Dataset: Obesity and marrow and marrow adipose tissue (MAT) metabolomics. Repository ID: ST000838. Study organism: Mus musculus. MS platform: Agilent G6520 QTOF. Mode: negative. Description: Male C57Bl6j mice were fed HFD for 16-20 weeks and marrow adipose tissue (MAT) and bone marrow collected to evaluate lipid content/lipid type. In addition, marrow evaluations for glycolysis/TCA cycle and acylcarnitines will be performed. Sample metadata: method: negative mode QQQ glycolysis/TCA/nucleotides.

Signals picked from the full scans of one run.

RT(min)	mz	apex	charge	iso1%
19.66	252.927	3.8e2	-	-
19.67	337.898	8.7e2	-	-
19.67	259.921	6.7e2	-	-
19.67	580.045	6.6e2	-	-
19.69	289.911	8.8e2	-	-
19.69	338.900	6.5e2	-	-
19.71	504.305	7.3e2	-	-
19.71	398.864	5.6e2	-	-
19.71	444.865	5.5e2	-	-
19.71	367.893	4.2e2	-	-
19.71	332.914	3.7e2	-	-
19.72	513.296	7.9e2	-	-
19.72	418.225	6.6e2	-	-
19.72	199.803	6.5e2	-	-
19.72	430.832	5.8e2	-	-
19.72	491.272	5.2e2	-	-
19.72	276.933	4.9e2	-	-
19.72	346.065	4.1e2	-	-
19.72	253.216	3.6e2	-	-
19.74	530.322	9.9e2	-	-
19.74	490.286	8.5e2	-	-
19.74	513.298	7.5e2	-	-
19.74	397.866	7.3e2	-	-
19.74	395.868	6.4e2	-	-
19.74	446.240	5.2e2	-	-
19.74	671.334	4.9e2	-	-
19.74	485.271	3.9e2	-	-
19.76	284.270	9.1e2	-	-
19.76	504.297	7.3e2	-	-
19.76	418.232	6.1e2	-	-
19.76	464.270	5.1e2	-	-
19.76	560.067	4.0e2	-	-
19.76	390.255	3.4e2	-	-
19.76	408.281	3.2e2	-	-
19.77	501.266	9.9e2	-	-
19.77	199.805	8.2e2	-	-
19.77	327.016	7.2e2	-	-
19.77	270.899	7.0e2	-	-
19.77	505.280	6.9e2	-	-
19.77	442.867	6.7e2	-	-
19.77	473.270	6.0e2	-	-
19.77	490.804	5.0e2	-	-
19.77	402.993	4.8e2	-	-
19.77	486.261	4.8e2	-	-
19.77	456.839	4.7e2	-	-
19.77	155.947	3.6e2	-	-
19.79	346.877	1.1e3	-	-
19.79	164.835	9.4e2	-	-
19.79	284.266	8.4e2	-	-
19.79	209.935	7.8e2	-	-
19.79	515.285	6.6e2	-	-
19.79	274.051	6.1e2	-	-
19.79	116.072	6.1e2	-	-
19.79	345.090	5.5e2	-	-
19.79	313.904	4.9e2	-	-
19.79	544.306	4.1e2	-	-
19.79	579.329	4.0e2	-	-
19.81	268.902	1.0e3	-	-
19.81	173.957	9.6e2	-	-
19.81	294.890	7.9e2	-	-
19.81	517.285	6.3e2	-	-
19.81	534.809	6.1e2	-	-
19.81	475.842	3.6e2	-	-
19.82	339.035	6.0e2	-	-
19.82	499.282	5.7e2	-	-
19.82	189.042	5.5e2	-	-
19.82	472.255	5.4e2	-	-
19.82	430.837	4.9e2	-	-
19.82	440.875	4.7e2	-	-
19.82	191.022	4.6e2	-	-
19.84	327.021	6.9e2	-	-
19.84	235.924	5.1e2	-	-
19.84	326.020	3.9e2	-	-
19.86	257.929	9.9e2	-	-
19.86	259.021	7.5e2	-	-
19.86	412.829	6.5e2	-	-
19.87	470.257	7.9e2	-	-
19.87	440.033	6.8e2	-	-
19.87	505.286	6.0e2	-	-
19.87	398.863	5.0e2	-	-
19.89	477.271	5.0e2	-	-
19.89	356.992	4.6e2	-	-
19.91	335.903	8.7e2	-	-
19.91	233.060	4.8e2	-	-
19.91	291.089	3.4e2	-	-
19.91	444.867	3.4e2	-	-
19.92	330.921	7.6e2	-	-
19.92	290.908	7.2e2	-	-
19.92	371.868	6.8e2	-	-
19.92	532.320	4.9e2	-	-
19.92	270.897	3.9e2	-	-
19.92	663.339	3.7e2	-	-
19.94	365.891	9.2e2	-	-
19.94	289.910	7.6e2	-	-
19.94	372.863	6.5e2	-	-
19.94	314.905	5.8e2	-	-
19.94	449.292	5.3e2	-	-
19.94	637.337	4.9e2	-	-
19.96	249.115	6.1e2	-	-
19.96	419.214	5.7e2	-	-
19.97	116.072	5.7e2	-	-
19.97	485.266	4.8e2	-	-
19.97	477.263	4.5e2	-	-
19.97	517.292	4.2e2	-	-
19.97	591.335	3.5e2	-	-
19.99	272.885	7.1e2	-	-
19.99	176.044	4.9e2	-	-
19.99	136.936	4.4e2	-	-
20.01	529.294	8.6e2	-	-
20.01	490.287	5.6e2	-	-
20.01	460.228	4.6e2	-	-
20.02	194.906	1.0e3	-	-
20.02	407.277	8.6e2	-	-
20.02	472.927	6.7e2	-	-
20.02	59.014	5.7e2	-	-
20.02	490.940	5.3e2	-	-
20.02	433.053	4.9e2	-	-
20.02	253.219	4.2e2	-	-
20.04	508.948	7.5e2	-	-
20.04	560.066	5.4e2	-	-
20.04	342.973	5.4e2	-	-
20.04	168.990	5.0e2	-	-
20.06	354.961	1.0e3	-	-
20.06	516.936	7.5e2	-	-
20.06	568.920	6.2e2	-	-
20.06	436.910	5.1e2	-	-
20.06	379.995	5.0e2	-	-
20.06	434.301	3.7e2	-	-
20.07	596.974	8.2e2	-	-
20.11	359.983	9.5e2	-	-
20.11	849.048	9.3e2	-	-
20.11	195.050	7.8e2	-	-
20.11	301.014	6.9e2	-	-
20.11	560.055	6.1e2	-	-
20.11	505.042	4.2e2	-	-
20.12	298.005	1.0e3	-	-
20.12	589.002	1.0e3	-	-
20.12	377.995	8.4e2	-	-
20.12	544.050	6.5e2	-	-
20.12	455.964	4.3e2	-	-
20.12	437.954	4.2e2	-	-
20.14	96.970	7.4e2	-	-
20.14	464.951	4.1e2	-	-
20.14	380.993	3.0e2	-	-
20.15	638.076	9.9e2	-	-
20.15	259.022	6.1e2	-	-
20.15	470.263	6.1e2	-	-
20.15	784.150	5.2e2	-	-
20.15	671.334	4.6e2	-	-
20.17	284.268	7.8e2	-	-
20.17	289.032	7.5e2	-	-
20.19	198.998	8.9e2	-	-
20.19	560.876	3.8e2	-	-
20.19	372.863	3.3e2	-	-
20.20	312.908	1.1e3	-	-
20.20	197.808	9.4e2	-	-
20.20	352.857	5.3e2	-	-
20.20	491.268	5.1e2	-	-
20.20	419.215	3.8e2	-	-
20.20	532.322	3.7e2	-	-
20.22	287.911	9.4e2	-	-
20.22	268.900	7.1e2	-	-
20.22	176.045	6.0e2	-	-
20.22	485.266	4.6e2	-	-
20.24	366.888	8.3e2	-	-
20.24	490.279	6.7e2	-	-
20.24	195.810	6.2e2	-	-
20.24	209.935	4.8e2	-	-
20.24	164.837	4.7e2	-	-
20.24	294.885	4.6e2	-	-
20.24	412.823	4.5e2	-	-
20.25	330.916	6.4e2	-	-
20.25	505.280	6.4e2	-	-
20.25	473.271	6.1e2	-	-
20.25	635.360	5.6e2	-	-
20.25	515.288	5.5e2	-	-
20.25	313.910	5.0e2	-	-
20.25	273.001	4.9e2	-	-
20.25	531.307	4.7e2	-	-
20.25	663.342	3.1e2	-	-
20.27	312.904	1.0e3	-	-
20.27	501.263	7.5e2	-	-
20.27	530.323	7.1e2	-	-
20.27	335.904	5.8e2	-	-
20.27	257.929	5.7e2	-	-
20.27	418.227	5.6e2	-	-
20.27	446.237	5.4e2	-	-
20.27	314.906	5.3e2	-	-
20.27	499.283	5.2e2	-	-
20.27	477.269	4.1e2	-	-
20.27	348.873	4.1e2	-	-
20.29	311.908	6.3e2	-	-
20.29	291.088	5.0e2	-	-
20.29	517.283	4.9e2	-	-
20.29	396.939	4.3e2	-	-
20.29	119.033	4.1e2	-	-
20.29	532.314	3.5e2	-	-
20.30	279.232	5.9e2	-	-
20.30	663.986	4.7e2	-	-
20.32	470.257	6.4e2	-	-
